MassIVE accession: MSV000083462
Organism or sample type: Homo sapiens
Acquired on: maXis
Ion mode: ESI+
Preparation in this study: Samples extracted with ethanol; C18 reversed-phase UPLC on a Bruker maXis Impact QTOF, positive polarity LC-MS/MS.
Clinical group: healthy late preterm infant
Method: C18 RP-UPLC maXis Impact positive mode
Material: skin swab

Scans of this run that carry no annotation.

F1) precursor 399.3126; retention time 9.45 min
- MAJOR (over 50%): 399.312
- MODERATE (15 to 50%): 115.966
- MINOR (up to 15%): 117.962	133.977

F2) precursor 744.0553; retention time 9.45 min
- MAJOR (over 50%): 115.078	117.093	175.135	387.240	389.257	447.296	503.323	505.340	563.381	621.424
- MODERATE (15 to 50%): 233.177	445.281	679.465	737.507

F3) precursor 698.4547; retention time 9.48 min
- MAJOR (over 50%): 698.457
- MINOR (up to 15%): 117.094	337.110	401.351	665.601	675.956	676.459

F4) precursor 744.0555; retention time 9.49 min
- MAJOR (over 50%): 742.501
- MODERATE (15 to 50%): 115.077	117.093	157.126	175.135	387.240	389.255	447.298	505.341	563.383	621.430	679.469
- MINOR (up to 15%): 561.367	737.511

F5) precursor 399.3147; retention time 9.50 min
- MAJOR (over 50%): 399.313
- MODERATE (15 to 50%): 115.967
- MINOR (up to 15%): 117.961	133.975	397.294

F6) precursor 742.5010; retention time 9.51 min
- MAJOR (over 50%): 742.501
- MINOR (up to 15%): 115.078	117.092	175.136	233.182	331.214	389.255	447.301	505.339	561.366	563.385	621.421	679.464	737.511

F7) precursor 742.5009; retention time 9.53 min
- MAJOR (over 50%): 742.502
- MINOR (up to 15%): 115.077	117.093	175.136	365.143	387.239	445.282	447.295	503.323	561.364	621.414	679.463	719.493	737.509

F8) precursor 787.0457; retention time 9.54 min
- MAJOR (over 50%): 787.049
- MINOR (up to 15%): 117.093	175.138	184.076	331.203	337.108	365.138	389.255	447.292	505.340	563.391	621.419	737.507	785.538

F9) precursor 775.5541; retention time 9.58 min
- MAJOR (over 50%): 117.093	175.136	389.255	447.298	505.339	563.383	621.425	679.467
- MODERATE (15 to 50%): 115.077	157.106	157.124	186.128	233.179	737.509

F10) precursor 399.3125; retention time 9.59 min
- MAJOR (over 50%): 399.312
- MINOR (up to 15%): 115.964	117.961	133.978

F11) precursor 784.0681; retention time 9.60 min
- MAJOR (over 50%): 117.093	175.136	389.254	447.294	505.341	563.384	621.425
- MODERATE (15 to 50%): 157.108	186.129	233.180	679.457	725.495	726.167	737.503

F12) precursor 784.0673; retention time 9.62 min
- MAJOR (over 50%): 117.092	175.136	389.251	447.297	505.337	563.385	621.427	679.465	737.510
- MODERATE (15 to 50%): 115.076	157.110	186.131	233.177	564.385

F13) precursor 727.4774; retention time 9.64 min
- MAJOR (over 50%): 727.477
- MODERATE (15 to 50%): 725.503	725.835
- MINOR (up to 15%): 87.045	99.083	117.093	157.126	166.134	175.138	233.178	337.115	505.342	704.471

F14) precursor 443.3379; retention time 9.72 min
- MAJOR (over 50%): 443.338
- MINOR (up to 15%): 389.170

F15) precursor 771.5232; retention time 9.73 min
- MAJOR (over 50%): 771.525
- MODERATE (15 to 50%): 115.079
- MINOR (up to 15%): 117.094	175.135	233.180	337.108	389.262	445.278	447.295	503.316	505.341	563.387	621.431	737.510

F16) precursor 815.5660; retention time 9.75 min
- MAJOR (over 50%): 815.567
- MINOR (up to 15%): 117.092	175.136	186.126	233.179	273.193	337.107	389.254	447.301	505.341	563.377	621.410	680.469	737.514

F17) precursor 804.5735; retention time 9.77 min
- MAJOR (over 50%): 117.093	175.136	389.255	447.297	505.339	563.381	621.422	679.467	737.506
- MODERATE (15 to 50%): 115.077	186.126	233.178	680.471	795.550

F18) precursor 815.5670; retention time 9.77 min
- MAJOR (over 50%): 815.566
- MINOR (up to 15%): 157.108	177.118	186.128	233.179	337.106	389.255	447.297	505.340	563.379	621.426	679.464	680.464	737.500

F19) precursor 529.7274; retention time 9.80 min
- MAJOR (over 50%): 115.076	117.092	190.901
- MODERATE (15 to 50%): 87.044	337.104

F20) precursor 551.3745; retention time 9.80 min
- MAJOR (over 50%): 551.373
- MINOR (up to 15%): 115.077	174.076	175.070	183.082	203.099	232.118	233.116	249.067	261.141	262.145	282.287	296.260	481.245

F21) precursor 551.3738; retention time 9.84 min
- MAJOR (over 50%): 551.372
- MINOR (up to 15%): 155.082	174.074	175.068	203.095	204.095	232.116	247.050	249.064	308.111	365.151	549.348

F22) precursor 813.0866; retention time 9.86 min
- MAJOR (over 50%): 115.079	337.107	447.295	505.337	563.385	621.420	679.468
- MODERATE (15 to 50%): 117.091	175.139	338.115	389.252	445.284	737.509	795.537

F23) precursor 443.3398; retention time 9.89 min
- MAJOR (over 50%): 443.338
- MINOR (up to 15%): 389.172	399.243	441.324

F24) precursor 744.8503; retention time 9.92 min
- MAJOR (over 50%): 744.847
- MINOR (up to 15%): 87.047	99.084	117.094	186.123	337.108	380.246	467.305	525.860	664.044

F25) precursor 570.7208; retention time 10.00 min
- MAJOR (over 50%): 570.720
- MINOR (up to 15%): 155.081	174.073	203.095	204.093	209.034	232.116	249.065	261.139	262.136	300.291	307.109	505.342	568.491

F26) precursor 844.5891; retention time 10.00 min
- MAJOR (over 50%): 844.586
- MINOR (up to 15%): 117.094	157.104	186.125	331.215	389.256	447.295	505.336	563.381	621.421	679.469	680.475	737.512	795.559

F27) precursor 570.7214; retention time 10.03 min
- MAJOR (over 50%): 570.722
- MINOR (up to 15%): 174.074	175.076	203.097	204.091	232.112	249.065	282.284	300.296	301.303	389.252	447.298	481.227	505.345

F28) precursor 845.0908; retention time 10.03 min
- MAJOR (over 50%): 845.088
- MINOR (up to 15%): 117.094	157.128	233.177	389.254	447.290	448.301	505.340	563.381	621.419	679.469	737.509	795.547	843.581

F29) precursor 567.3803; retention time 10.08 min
- MAJOR (over 50%): 174.075	203.094	232.112	282.282	310.317
- MODERATE (15 to 50%): 155.082	299.307	307.102	309.338	327.336	389.258	438.805	447.296	505.347

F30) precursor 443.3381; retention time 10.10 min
- MAJOR (over 50%): 443.338
- MINOR (up to 15%): 441.324

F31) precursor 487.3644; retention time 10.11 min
- MAJOR (over 50%): 487.365
- MINOR (up to 15%): 485.349

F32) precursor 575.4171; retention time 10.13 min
- MAJOR (over 50%): 575.418
- MODERATE (15 to 50%): 108.089	117.093	175.135
- MINOR (up to 15%): 87.045	137.110	331.220	371.242	389.260	447.280	505.345	563.380	572.039	573.405

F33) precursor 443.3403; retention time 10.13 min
- MAJOR (over 50%): 443.337
- MINOR (up to 15%): 441.325

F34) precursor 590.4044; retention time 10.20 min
- MAJOR (over 50%): 590.403
- MINOR (up to 15%): 155.079	174.071	203.096	233.115	249.066	261.140	365.151	371.245	389.252	447.291	505.338	539.273	563.380

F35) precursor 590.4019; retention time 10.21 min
- MAJOR (over 50%): 590.402
- MINOR (up to 15%): 155.082	174.073	175.072	203.095	204.095	232.116	249.064	251.063	313.197	389.262	409.273	447.294	505.336

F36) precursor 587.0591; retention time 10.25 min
- MAJOR (over 50%): 117.092	155.082	203.092	261.137	558.023
- MODERATE (15 to 50%): 174.072	232.115	233.116	249.065	365.155	380.247	389.252	409.771	505.333

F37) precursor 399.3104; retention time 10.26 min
- MAJOR (over 50%): 399.312
- MINOR (up to 15%): 115.965	333.832	396.426

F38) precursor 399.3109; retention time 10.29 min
- MAJOR (over 50%): 399.312
- MINOR (up to 15%): 115.967	133.979	396.424	397.291	397.429

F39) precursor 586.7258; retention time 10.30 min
- MAJOR (over 50%): 117.094	232.117	438.289	558.022
- MODERATE (15 to 50%): 155.080	174.075	203.096	261.138	351.228	380.249	389.251	438.797	447.299	455.987

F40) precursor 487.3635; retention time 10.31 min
- MAJOR (over 50%): 487.363
- MINOR (up to 15%): 485.346

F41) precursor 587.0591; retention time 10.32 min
- MAJOR (over 50%): 117.092	558.017
- MODERATE (15 to 50%): 87.046	99.082	108.088	115.078	166.133	174.074	175.131	249.067	307.109	448.292	476.004	559.020

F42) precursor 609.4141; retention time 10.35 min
- MAJOR (over 50%): 609.414
- MINOR (up to 15%): 157.107	203.091	232.115	438.296	448.295	563.387

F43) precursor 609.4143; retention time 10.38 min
- MAJOR (over 50%): 609.415
- MINOR (up to 15%): 155.080	174.074	203.094	204.091	233.112	261.140	380.252	389.261	423.189	445.282	447.292	505.335	563.387

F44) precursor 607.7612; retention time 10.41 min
- MAJOR (over 50%): 174.076	203.095	232.114	563.385
- MODERATE (15 to 50%): 155.080	249.068	261.137	290.161	389.256	409.272	438.292	447.298	539.288	605.426

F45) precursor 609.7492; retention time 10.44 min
- MAJOR (over 50%): 609.750
- MINOR (up to 15%): 117.090	174.074	175.073	203.094	232.115	233.112	249.065	351.228	389.253	447.298	467.315	505.338	563.381

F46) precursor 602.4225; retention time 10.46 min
- MAJOR (over 50%): 380.250	389.253	409.271	438.293	447.298	467.311	496.333	505.339
- MODERATE (15 to 50%): 117.093	351.229	380.749	438.789	467.815	525.354

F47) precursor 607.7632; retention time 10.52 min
- MAJOR (over 50%): 115.077	174.074	175.075	203.095	232.117	389.251	409.272	447.297	505.348
- MODERATE (15 to 50%): 99.081	175.138	261.142	409.774	605.423

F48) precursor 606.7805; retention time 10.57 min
- MAJOR (over 50%): 87.045	99.082	108.088	115.080	117.093	174.077	175.138
- MODERATE (15 to 50%): 157.123	175.075	232.116	249.066	251.064	261.136	291.221

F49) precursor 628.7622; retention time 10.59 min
- MAJOR (over 50%): 628.763
- MINOR (up to 15%): 117.092	155.080	174.075	175.137	261.136	371.244	409.279	438.287	447.299	467.310	505.339	563.379	621.427

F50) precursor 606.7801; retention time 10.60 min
- MAJOR (over 50%): 117.092	175.136
- MODERATE (15 to 50%): 59.052	87.045	99.082	108.088	115.076	157.125	174.075	176.137	233.175
- MINOR (up to 15%): 365.144	438.287	447.288

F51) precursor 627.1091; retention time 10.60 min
- MAJOR (over 50%): 624.036
- MINOR (up to 15%): 155.079	174.075	203.093	438.293	447.294	505.334	542.013	560.024	623.032	625.038

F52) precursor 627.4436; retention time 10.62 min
- MAJOR (over 50%): 624.037
- MODERATE (15 to 50%): 625.040
- MINOR (up to 15%): 155.081	174.073	203.095	232.114	389.253	438.287	447.292	467.313	505.340	542.012	621.430	624.380

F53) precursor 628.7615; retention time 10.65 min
- MAJOR (over 50%): 628.762
- MINOR (up to 15%): 174.074	203.095	232.114	249.062	389.254	409.268	438.292	447.296	467.315	496.335	505.340	563.384	621.420

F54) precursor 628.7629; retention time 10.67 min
- MAJOR (over 50%): 628.762
- MINOR (up to 15%): 174.074	203.098	232.117	313.206	380.248	389.252	409.270	438.295	447.295	467.311	505.336	563.384	621.422

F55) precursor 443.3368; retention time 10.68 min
- MAJOR (over 50%): 443.338
- MINOR (up to 15%): 389.170	399.233	441.325

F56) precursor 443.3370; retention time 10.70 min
- MAJOR (over 50%): 443.337
- MINOR (up to 15%): 151.982	221.998	315.106	441.319

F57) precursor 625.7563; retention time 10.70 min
- MAJOR (over 50%): 622.032	623.034
- MODERATE (15 to 50%): 624.037
- MINOR (up to 15%): 393.973	477.993	540.008	541.010	558.020

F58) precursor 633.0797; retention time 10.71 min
- MAJOR (over 50%): 629.430	629.767
- MODERATE (15 to 50%): 629.092	630.101
- MINOR (up to 15%): 209.034	286.887	447.300	621.417	628.755	630.435

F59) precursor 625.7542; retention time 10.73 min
- MAJOR (over 50%): 622.032	623.035
- MODERATE (15 to 50%): 540.008	624.037
- MINOR (up to 15%): 393.975	475.995	477.992	541.012	558.021

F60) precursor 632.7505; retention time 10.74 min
- MAJOR (over 50%): 629.095	629.430	629.766
- MODERATE (15 to 50%): 630.101
- MINOR (up to 15%): 628.766	630.436

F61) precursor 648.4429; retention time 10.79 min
- MAJOR (over 50%): 648.443
- MODERATE (15 to 50%): 337.108
- MINOR (up to 15%): 117.093	232.117	249.068	338.111	351.235	409.274	447.298	496.331	496.837	505.332	563.381	621.421

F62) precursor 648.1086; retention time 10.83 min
- MAJOR (over 50%): 648.109
- MODERATE (15 to 50%): 337.108
- MINOR (up to 15%): 174.073	175.135	338.117	380.248	389.256	409.271	438.281	447.296	467.316	505.343	563.380	621.427

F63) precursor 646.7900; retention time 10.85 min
- MAJOR (over 50%): 337.106
- MODERATE (15 to 50%): 203.096	232.116	380.244	389.253	409.269	438.290	447.299	467.315	467.816	496.328	505.338	563.376	621.423

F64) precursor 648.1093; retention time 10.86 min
- MAJOR (over 50%): 648.109
- MINOR (up to 15%): 117.093	337.107	351.231	380.248	389.256	409.267	438.294	438.791	447.295	467.310	505.336	563.378	621.420

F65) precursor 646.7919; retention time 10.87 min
- MAJOR (over 50%): 337.109	447.294	621.425
- MODERATE (15 to 50%): 117.093	174.075	232.115	261.135	380.248	389.254	409.266	438.290	467.313	505.335	563.384

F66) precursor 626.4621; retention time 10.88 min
- MAJOR (over 50%): 623.035
- MODERATE (15 to 50%): 624.036
- MINOR (up to 15%): 541.012

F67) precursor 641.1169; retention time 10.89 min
- MAJOR (over 50%): 117.094	175.136	380.248	389.254	409.269	438.293	447.298	467.309	496.331	505.337	525.352
- MODERATE (15 to 50%): 351.229	438.793	563.380

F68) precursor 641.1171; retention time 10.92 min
- MAJOR (over 50%): 380.249	389.253	409.270	438.292	438.792	447.295	467.311	496.333	505.334
- MODERATE (15 to 50%): 117.091	175.133	351.228	467.812	525.353

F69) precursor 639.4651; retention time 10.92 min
- MAJOR (over 50%): 389.252	409.269	438.290	447.294	467.312
- MODERATE (15 to 50%): 117.093	175.134	313.202	380.247	438.793	467.813	496.331	505.336	525.353

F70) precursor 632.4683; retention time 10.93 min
- MAJOR (over 50%): 108.087	117.093	157.125	175.135	389.252	505.341
- MODERATE (15 to 50%): 87.046	115.076	137.107	166.131	233.181	447.294	563.377	621.424

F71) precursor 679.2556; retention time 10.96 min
- MAJOR (over 50%): 365.140
- MODERATE (15 to 50%): 337.107	366.144
- MINOR (up to 15%): 288.882	338.110	677.419

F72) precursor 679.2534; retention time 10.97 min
- MAJOR (over 50%): 365.140
- MODERATE (15 to 50%): 337.106	366.141
- MINOR (up to 15%): 288.881	338.111	367.146	677.411

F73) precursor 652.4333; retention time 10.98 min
- MAJOR (over 50%): 337.107	648.776	649.113	649.446
- MODERATE (15 to 50%): 648.446
- MINOR (up to 15%): 203.098	338.111	621.426	649.782	650.122

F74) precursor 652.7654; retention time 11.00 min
- MAJOR (over 50%): 337.107
- MODERATE (15 to 50%): 649.110	649.449	649.781
- MINOR (up to 15%): 175.073	249.065	338.110	423.188	505.345	563.382	621.421	648.444	648.778	652.771

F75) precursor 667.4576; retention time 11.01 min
- MAJOR (over 50%): 667.457
- MINOR (up to 15%): 117.093	157.123	174.073	290.160	365.142	389.271	447.297	496.843	621.412	664.480

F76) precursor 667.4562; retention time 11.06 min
- MAJOR (over 50%): 667.455
- MINOR (up to 15%): 117.092	232.115	351.227	389.255	438.294	467.320	496.334	505.340	525.358	554.375	563.378	621.423	664.475

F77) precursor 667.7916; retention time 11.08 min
- MAJOR (over 50%): 667.791
- MINOR (up to 15%): 157.107	174.073	175.133	380.249	389.260	409.263	409.769	438.291	447.294	467.312	505.339	563.380	621.426

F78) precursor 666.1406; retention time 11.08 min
- MAJOR (over 50%): 371.242	389.254	409.268	438.292	447.297	467.311	505.335	563.384
- MODERATE (15 to 50%): 117.096	175.135	351.225	380.250	621.427	663.468

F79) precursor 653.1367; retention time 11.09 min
- MAJOR (over 50%): 337.107
- MINOR (up to 15%): 108.086	115.076	117.092	137.109	157.125	175.134	195.151	338.110	389.251	447.296	505.336	563.377	621.424

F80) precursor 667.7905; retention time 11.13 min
- MAJOR (over 50%): 667.790
- MINOR (up to 15%): 117.092	380.247	389.254	409.271	438.288	438.790	447.296	467.316	505.338	525.354	554.376	563.380	621.421

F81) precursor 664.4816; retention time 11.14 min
- MAJOR (over 50%): 380.247	389.251	409.269	438.290	447.297	467.308	505.337	621.421
- MODERATE (15 to 50%): 351.227	409.771	438.791	496.332	525.355	563.377

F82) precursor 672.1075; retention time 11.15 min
- MAJOR (over 50%): 668.461	668.794
- MODERATE (15 to 50%): 668.123	669.130
- MINOR (up to 15%): 249.066	286.887	365.153	447.302	481.227	563.376	621.418	667.790	669.463	672.113

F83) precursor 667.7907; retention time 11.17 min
- MAJOR (over 50%): 667.791
- MINOR (up to 15%): 175.135	351.227	380.249	389.254	409.268	409.770	438.291	447.297	467.309	496.330	505.337	563.377	621.423

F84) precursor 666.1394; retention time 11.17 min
- MAJOR (over 50%): 380.245	389.252	409.270	438.290	447.294	496.331	505.340	563.382	621.421
- MODERATE (15 to 50%): 117.092	438.793	467.312	467.814	525.353

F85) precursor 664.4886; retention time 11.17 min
- MAJOR (over 50%): 380.247	389.254	409.270	438.291	438.790	447.295	467.314	496.331	505.338	563.377	621.420
- MODERATE (15 to 50%): 439.292	467.814	496.834

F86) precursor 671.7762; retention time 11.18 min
- MAJOR (over 50%): 668.125	668.458
- MODERATE (15 to 50%): 667.792	668.795
- MINOR (up to 15%): 669.128	669.451

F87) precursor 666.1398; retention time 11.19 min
- MAJOR (over 50%): 389.253	409.268	438.289	447.295	467.311	496.331	505.336	525.349	563.379	621.423
- MODERATE (15 to 50%): 117.093	175.135	380.250	467.812

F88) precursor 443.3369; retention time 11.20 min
- MAJOR (over 50%): 443.336
- MINOR (up to 15%): 212.001	259.032	389.179	399.243	441.318

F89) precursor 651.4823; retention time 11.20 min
- MAJOR (over 50%): 337.107
- MODERATE (15 to 50%): 108.088	117.093	137.110	175.137	338.108	447.293	621.422	648.441
- MINOR (up to 15%): 87.046	115.076	233.177	389.255	505.334

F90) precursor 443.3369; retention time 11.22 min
- MAJOR (over 50%): 443.336
- MINOR (up to 15%): 179.070	333.120	389.170	441.323

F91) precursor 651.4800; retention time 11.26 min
- MAJOR (over 50%): 337.106
- MODERATE (15 to 50%): 108.088	117.093	137.107	175.137	338.109	505.340
- MINOR (up to 15%): 99.084	115.076	157.122	233.177	389.250	447.295	563.380
